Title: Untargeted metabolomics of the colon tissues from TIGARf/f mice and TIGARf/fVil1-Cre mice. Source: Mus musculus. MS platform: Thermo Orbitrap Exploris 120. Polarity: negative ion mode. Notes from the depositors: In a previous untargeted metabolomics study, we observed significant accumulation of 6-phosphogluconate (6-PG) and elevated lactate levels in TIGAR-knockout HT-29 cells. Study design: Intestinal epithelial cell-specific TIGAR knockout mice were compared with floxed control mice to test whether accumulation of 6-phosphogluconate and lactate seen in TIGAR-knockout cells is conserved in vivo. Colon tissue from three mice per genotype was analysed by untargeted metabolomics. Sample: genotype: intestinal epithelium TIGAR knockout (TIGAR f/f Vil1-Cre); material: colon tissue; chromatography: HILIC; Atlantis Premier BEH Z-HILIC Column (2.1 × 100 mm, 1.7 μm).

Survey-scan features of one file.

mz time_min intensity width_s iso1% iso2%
129.056 0.80 1.2e6 9 - -
142.087 0.80 3.9e5 8 - -
216.981 0.80 3.8e5 2 - -
116.929 0.80 4.1e5 17 - -
101.061 0.81 7.6e5 4 - -
171.103 0.81 5.8e5 2 - -
193.023 0.81 4.1e5 7 - -
188.002 0.81 2.7e6 2 6 5
168.989 0.81 1.9e6 3 - -
129.056 0.81 1.1e6 2 - -
259.046 0.82 4.5e5 13 14 -
201.025 0.83 5.7e5 2 - -
217.018 0.83 5.0e5 3 - -
126.905 0.83 3.5e5 11 - -
141.017 0.83 1.2e6 2 - -
89.024 0.85 2.0e6 3 - -
178.880 0.85 4.8e5 2 - -
171.103 0.85 4.3e5 7 - -
149.061 0.85 3.4e6 11 - -
157.901 0.85 4.8e5 2 - -
146.908 0.85 6.0e5 5 - -
168.989 0.86 1.7e6 1 - -
89.024 0.88 2.0e6 2 - -
189.034 0.88 1.5e6 7 7 5
141.017 0.88 1.4e6 2 - -
168.989 0.88 1.8e6 4 - -
201.026 0.88 6.9e5 3 - -
146.966 0.90 2.2e6 5 - -
109.041 0.90 4.5e5 4 8 -
73.030 0.91 3.6e5 9 - -
89.024 0.92 2.0e6 5 - -
126.905 0.92 3.5e5 4 - -
116.929 0.92 4.3e5 7 - -
227.067 0.92 3.8e5 9 16 -
408.283 0.93 1.2e6 17 - -
201.026 0.93 7.4e5 4 - -
467.301 0.94 4.6e5 18 32 -
233.013 0.94 4.6e5 3 11 -
109.041 0.94 4.0e5 7 - -
157.087 0.94 3.8e5 19 - -
178.054 0.95 4.6e5 6 - -
146.966 0.95 2.4e6 7 - -
168.989 0.96 1.7e6 2 - -
212.020 0.97 8.9e5 4 12 -
80.965 0.98 3.7e5 1 - -
189.034 0.99 6.9e5 2 - -
139.076 0.99 5.8e5 1 - -
153.982 1.00 8.2e5 5 - -
80.965 1.00 5.3e5 3 - -
261.007 1.01 5.1e5 3 9 -
212.002 1.02 1.7e6 3 8 5
184.070 1.02 1.9e6 2 4 -
139.076 1.03 1.6e6 4 - -
268.044 1.03 1.0e6 4 10 -
257.078 1.03 9.4e5 11 12 -
128.035 1.03 5.2e5 10 - -
89.024 1.03 2.1e6 4 - -
129.019 1.03 6.4e5 1 - -
168.989 1.04 1.8e6 5 - -
89.024 1.05 2.1e6 1 - -
128.035 1.05 5.1e5 2 - -
87.009 1.06 3.2e6 2 - -
129.019 1.06 1.5e6 2 - -
168.989 1.07 1.8e6 5 - -
105.002 1.08 3.7e5 3 - -
115.040 1.08 8.7e5 6 7 -
114.020 1.08 5.4e5 5 - -
129.019 1.09 1.8e6 3 6 -
101.061 1.09 8.1e5 11 - -
128.035 1.09 5.5e5 5 - -
145.087 1.09 4.3e5 7 - -
74.025 1.09 3.7e5 8 - -
128.072 1.10 1.1e6 5 - -
175.018 1.10 5.9e5 6 - -
155.083 1.10 8.2e5 2 13 -
89.024 1.11 3.1e6 4 - -
204.124 1.11 5.6e5 5 12 -
266.089 1.12 6.4e5 10 - -
114.020 1.12 4.4e5 1 - -
101.024 1.13 4.4e5 2 - -
71.014 1.13 4.4e5 6 - -
135.044 1.13 4.1e5 7 - -
247.063 1.14 6.3e5 2 12 -
141.017 1.15 1.9e6 18 - -
143.991 1.15 3.5e5 4 - -
135.051 1.17 8.7e5 4 - -
128.035 1.18 4.8e5 4 - -
131.071 1.18 1.0e6 4 - -
168.989 1.19 1.7e6 3 - -
82.954 1.21 2.0e6 3 - -
84.951 1.21 6.4e5 2 - -
167.932 1.21 3.7e5 2 - -
146.966 1.23 2.5e6 8 - -
141.017 1.23 1.7e6 3 - -
129.019 1.25 9.6e5 1 - -
141.017 1.26 1.7e6 2 - -
110.025 1.26 5.9e5 1 - -
168.989 1.27 1.8e6 3 - -
201.026 1.27 8.7e5 22 - -
152.035 1.27 5.1e5 1 - -
111.020 1.27 2.3e6 2 - -
347.047 1.27 6.3e5 3 14 -
111.009 1.27 5.0e5 2 9 -
129.019 1.28 1.7e6 4 6 -
99.009 1.28 7.6e5 3 - -
85.029 1.28 4.7e5 5 - -
101.024 1.28 5.5e5 4 - -
75.009 1.28 4.3e5 5 - -
328.040 1.29 1.3e6 5 - -
591.117 1.29 5.8e5 3 26 -
89.024 1.30 2.6e6 2 - -
509.114 1.30 2.4e6 3 22 -
325.065 1.30 2.2e6 4 14 -
119.976 1.30 9.0e5 4 - -
243.054 1.30 5.8e5 3 - -
651.350 1.30 3.8e5 5 55 -
594.091 1.30 3.6e5 3 23 -
775.165 1.30 7.7e5 7 - -
195.016 1.30 4.6e5 1 - -
525.088 1.31 6.9e5 3 - -
150.023 1.31 1.6e6 1 - -
488.135 1.31 8.1e5 8 - -
112.986 1.31 3.6e5 7 - -
89.024 1.32 2.9e6 4 - -
152.035 1.32 2.1e6 3 - -
370.974 1.32 5.3e5 2 - -
153.031 1.32 2.1e6 3 - -
80.965 1.32 4.0e5 8 - -
146.966 1.32 1.3e6 5 - -
243.054 1.32 6.3e5 4 - -
188.072 1.32 4.2e5 5 - -
132.030 1.32 3.8e5 8 - -
82.030 1.33 6.8e5 8 - -
228.051 1.33 5.6e5 9 - -
486.060 1.33 4.4e5 5 - -
333.094 1.33 4.2e5 6 - -
168.989 1.33 1.9e6 4 - -
140.035 1.33 1.1e6 2 - -
136.028 1.33 7.0e5 2 - -
181.995 1.33 5.5e5 8 - -
83.025 1.34 6.1e5 9 - -
192.067 1.34 4.8e5 3 - -
150.023 1.34 2.3e6 3 - -
210.008 1.34 1.1e6 7 - -
202.108 1.34 7.3e5 9 12 -
177.034 1.34 6.4e5 8 - -
196.009 1.34 4.4e5 9 - -
281.036 1.35 2.8e6 9 12 -
153.031 1.35 1.9e6 3 - -
202.079 1.35 1.3e6 10 17 -
201.060 1.35 1.1e6 7 19 -
119.976 1.35 1.1e6 3 - -
203.087 1.35 6.3e5 8 - -
182.046 1.35 5.3e5 6 - -
325.053 1.35 4.3e5 7 24 -
220.009 1.36 1.3e6 5 9 -
126.905 1.36 1.5e6 3 - -
136.028 1.36 9.2e5 2 - -
112.052 1.36 2.4e6 2 - -
92.025 1.36 1.8e6 2 - -
168.989 1.37 1.6e6 2 - -
121.030 1.37 5.8e5 2 - -
667.134 1.38 1.4e6 6 - -
112.040 1.38 6.6e5 2 - -
85.004 1.38 6.3e5 15 - -
683.108 1.38 6.2e5 6 32 -
417.056 1.39 9.0e5 7 18 10
841.129 1.39 4.3e5 5 - -
150.023 1.39 2.1e6 3 6 -
116.929 1.39 8.6e5 9 - -
83.025 1.39 7.6e5 3 - -
124.007 1.39 5.0e5 8 - -
575.077 1.39 3.7e5 6 - -
423.064 1.39 3.5e5 8 - -
483.086 1.40 1.1e6 8 24 -
292.050 1.40 9.0e5 8 - -
168.913 1.40 3.8e5 4 - -
379.100 1.40 3.1e6 6 17 2
92.025 1.40 2.1e6 3 - -
136.028 1.40 1.2e6 2 10 -
342.987 1.40 1.0e6 7 8 -
192.067 1.40 7.6e5 6 16 -
825.155 1.40 5.5e5 6 - -
559.103 1.41 8.2e5 5 24 -
220.065 1.41 5.6e5 4 - -
151.040 1.41 3.5e5 4 - -
172.098 1.41 4.9e5 4 - -
191.073 1.41 4.6e5 4 - -
217.022 1.41 4.0e5 8 - -
89.024 1.41 2.6e6 6 - -
150.023 1.41 1.9e6 2 - -
121.030 1.41 1.0e6 2 10 -
101.024 1.41 4.1e5 4 - -
128.035 1.42 7.8e5 13 - -
121.030 1.43 8.2e5 3 - -
375.141 1.43 5.3e5 3 27 -
114.056 1.43 3.7e5 46 - -
572.219 1.43 3.5e5 6 - -
749.428 1.43 5.9e5 4 35 -
135.035 1.43 4.4e5 2 - -
375.054 1.43 3.5e5 3 17 -
309.026 1.44 6.5e5 5 - -
131.071 1.44 2.5e6 6 10 -
201.026 1.44 7.7e5 2 - -
337.016 1.44 3.6e5 3 14 -
112.041 1.45 1.3e6 7 8 -
217.034 1.45 4.9e5 4 - -
157.013 1.45 3.7e5 2 - -
289.092 1.45 3.7e5 2 - -
202.072 1.46 2.8e6 7 - -
141.017 1.46 1.0e6 3 - -
321.020 1.46 5.4e5 2 10 -
238.049 1.46 5.7e5 4 10 32
147.030 1.46 4.0e5 2 - -
217.089 1.47 3.6e5 2 9 -
74.824 1.48 3.9e5 2 - -
117.056 1.49 3.5e6 2 7 -
168.989 1.49 1.6e6 7 - -
87.045 1.49 1.4e6 5 - -
167.980 1.50 5.8e5 4 4 -
141.017 1.50 1.7e6 3 - -
74.824 1.50 5.3e5 1 - -
128.035 1.51 6.0e5 5 - -
71.050 1.51 4.2e5 6 - -
112.052 1.52 2.0e6 5 - -
153.067 1.52 5.7e5 3 - -
74.025 1.54 4.1e5 29 - -
87.045 1.55 1.1e6 5 - -
202.079 1.55 1.2e6 4 18 -
88.040 1.55 9.3e5 9 - -
225.927 1.55 6.4e5 3 - -
135.031 1.55 5.5e5 2 - -
231.944 1.55 5.0e5 4 - -
161.914 1.55 4.1e5 2 - -
862.314 1.55 3.7e5 4 38 -
777.336 1.55 3.5e5 4 41 -
676.385 1.56 3.7e6 4 37 9
146.966 1.56 3.5e6 2 - -
761.362 1.56 1.3e6 4 38 9
152.911 1.56 7.9e5 3 - -
247.892 1.56 6.6e5 4 - -
931.317 1.56 4.5e5 4 - -
74.824 1.56 1.0e6 4 - -
846.340 1.56 7.0e5 4 50 -
334.978 1.57 4.6e5 4 - -
117.056 1.58 2.7e6 4 - -
74.824 1.58 1.1e6 1 - -
74.935 1.58 4.0e5 5 - -
129.019 1.59 4.4e5 2 - -
166.054 1.59 4.4e5 8 - -
168.989 1.59 1.6e6 4 - -
112.052 1.60 1.9e6 5 - -
254.015 1.60 1.8e6 11 8 -
99.009 1.60 9.2e5 2 - -
88.040 1.60 9.1e5 10 - -
195.066 1.60 5.9e5 4 - -
74.935 1.60 5.1e5 2 - -
85.029 1.60 3.6e5 2 - -
85.004 1.61 4.4e5 8 - -
758.388 1.62 4.0e5 7 - -
100.004 1.62 2.7e6 2 - -
74.935 1.62 5.2e5 1 - -
656.395 1.62 4.9e5 12 39 -
89.024 1.63 2.5e6 5 - -
153.067 1.63 6.9e5 4 9 -
166.054 1.63 6.6e5 2 - -
99.009 1.63 1.5e6 2 7 -
177.023 1.63 3.7e5 2 - -
100.004 1.64 3.4e6 3 4 -
166.054 1.64 7.5e5 1 7 -
71.014 1.64 6.8e5 3 - -
135.031 1.64 3.6e5 9 - -
173.009 1.64 2.8e6 4 7 -
99.009 1.64 1.5e6 2 7 9
74.824 1.64 1.5e6 4 - -
755.413 1.64 1.2e6 9 41 -
117.056 1.64 9.8e5 3 - -
112.988 1.64 4.9e5 3 - -
167.046 1.64 4.3e5 2 - -
111.009 1.65 5.4e5 8 - -
129.019 1.66 1.0e6 8 8 -
177.023 1.66 5.5e5 2 - -
89.024 1.66 2.6e6 2 - -
142.999 1.66 2.5e6 4 - -
201.025 1.66 1.6e6 3 - -
226.996 1.66 1.0e6 9 - -
85.029 1.66 5.3e5 5 - -
191.020 1.66 3.6e5 5 - -
74.824 1.67 1.5e6 8 - -
166.054 1.67 7.2e5 6 - -
167.046 1.67 5.9e5 2 14 -
74.935 1.67 5.6e5 9 - -
141.017 1.68 1.8e6 3 - -
128.035 1.68 5.5e5 2 - -
99.009 1.69 1.5e6 4 - -
74.025 1.69 3.9e5 4 - -
112.052 1.69 1.8e6 2 - -
190.054 1.69 8.9e5 5 - -
177.023 1.69 7.9e5 4 9 -
87.045 1.70 1.1e6 3 - -
111.020 1.70 6.0e5 6 - -
188.093 1.70 4.4e5 8 - -
134.047 1.70 4.1e5 6 - -
152.023 1.71 5.0e5 1 - -
167.046 1.71 6.5e5 5 - -
128.035 1.72 6.7e5 2 - -
180.034 1.73 1.6e6 1 - -
236.004 1.73 1.2e6 11 - -
100.004 1.73 6.4e5 2 - -
765.422 1.73 5.9e5 4 - -
117.019 1.73 4.3e5 4 - -
108.020 1.73 2.4e6 2 - -
112.052 1.73 1.9e6 4 - -
152.023 1.73 7.6e5 8 8 -
89.024 1.73 3.3e6 7 - -
141.017 1.73 1.7e6 5 - -
176.039 1.73 1.0e6 4 5 6
325.042 1.74 1.7e6 4 13 -
80.965 1.74 8.5e5 1 - -
138.003 1.74 4.1e5 1 - -
180.034 1.74 2.1e6 3 6 -
87.045 1.75 1.3e6 4 - -
165.014 1.75 1.2e6 1 - -
165.056 1.75 5.9e5 3 13 -
128.035 1.75 7.9e5 2 - -
80.965 1.76 3.0e6 1 - -
337.034 1.77 8.9e5 6 - -
247.996 1.77 2.0e6 7 5 5
168.989 1.78 1.4e6 4 - -
79.957 1.78 7.4e5 6 - -
128.035 1.78 7.2e5 1 9 -
315.052 1.78 6.1e5 6 - -
164.018 1.78 4.1e5 6 - -
80.965 1.78 3.4e6 4 - -
349.025 1.78 2.7e6 5 10 -
164.022 1.78 2.3e6 6 14 -
777.415 1.78 8.7e5 6 48 12
203.023 1.78 3.7e5 11 - -
250.951 1.78 8.8e5 9 - -
74.025 1.78 3.8e5 7 - -
87.045 1.79 1.3e6 2 - -
88.040 1.79 1.0e6 6 - -
134.047 1.79 4.4e5 8 - -
179.056 1.79 3.7e5 9 - -
176.039 1.80 5.4e5 5 - -
717.400 1.80 3.6e5 5 39 -
137.007 1.80 3.5e5 6 - -
180.034 1.81 1.4e6 2 - -
128.035 1.82 7.1e5 9 - -
117.056 1.82 6.5e5 2 - -
71.014 1.82 6.9e5 3 - -
111.020 1.83 5.8e5 6 - -
87.045 1.83 1.4e6 2 7 -
259.981 1.83 4.0e5 7 - -
164.015 1.83 3.9e5 6 - -
89.024 1.84 3.7e6 3 - -
201.026 1.84 2.5e6 12 - -
103.004 1.84 4.9e5 6 - -
87.045 1.84 1.6e6 3 6 -
168.989 1.84 1.4e6 4 - -
74.824 1.84 9.0e5 1 - -
87.009 1.85 8.1e5 1 - -
163.061 1.85 4.8e5 7 - -
80.965 1.86 1.9e6 2 - -
117.056 1.86 1.6e6 6 7 -
441.089 1.86 4.2e5 2 - -
108.020 1.86 1.6e6 1 - -
71.014 1.87 1.1e6 3 - -
99.009 1.87 6.0e5 5 - -
127.040 1.87 4.7e5 7 - -
89.024 1.87 3.7e6 1 - -
108.020 1.87 1.1e6 2 - -
146.966 1.87 6.0e5 2 - -
766.301 1.87 3.5e5 3 44 -
88.040 1.88 9.4e5 3 5 -
101.024 1.88 4.2e5 11 - -
74.935 1.88 3.5e5 6 - -
141.017 1.88 1.4e6 7 - -
74.824 1.88 1.1e6 2 - -
191.020 1.88 5.7e5 1 - -
142.999 1.89 1.2e6 4 7 -
417.119 1.89 5.3e5 15 23 -
249.008 1.89 4.1e5 3 - -
173.009 1.90 1.1e6 3 - -
177.040 1.90 8.6e5 6 - -
99.009 1.90 8.5e5 3 - -
112.988 1.90 4.2e5 7 - -
88.040 1.90 9.3e5 2 - -
667.134 1.90 4.5e5 6 - -
85.004 1.90 4.2e5 12 - -
74.935 1.91 4.1e5 2 - -
377.071 1.91 1.1e6 7 - -
89.024 1.92 3.5e6 2 - -
74.824 1.92 1.3e6 2 - -
85.029 1.92 8.9e5 3 - -
701.405 1.92 8.1e5 6 - -
283.068 1.92 8.0e5 5 17 -
168.989 1.93 1.2e6 5 4 6
129.019 1.93 6.0e5 2 - -
111.020 1.93 4.9e5 4 - -
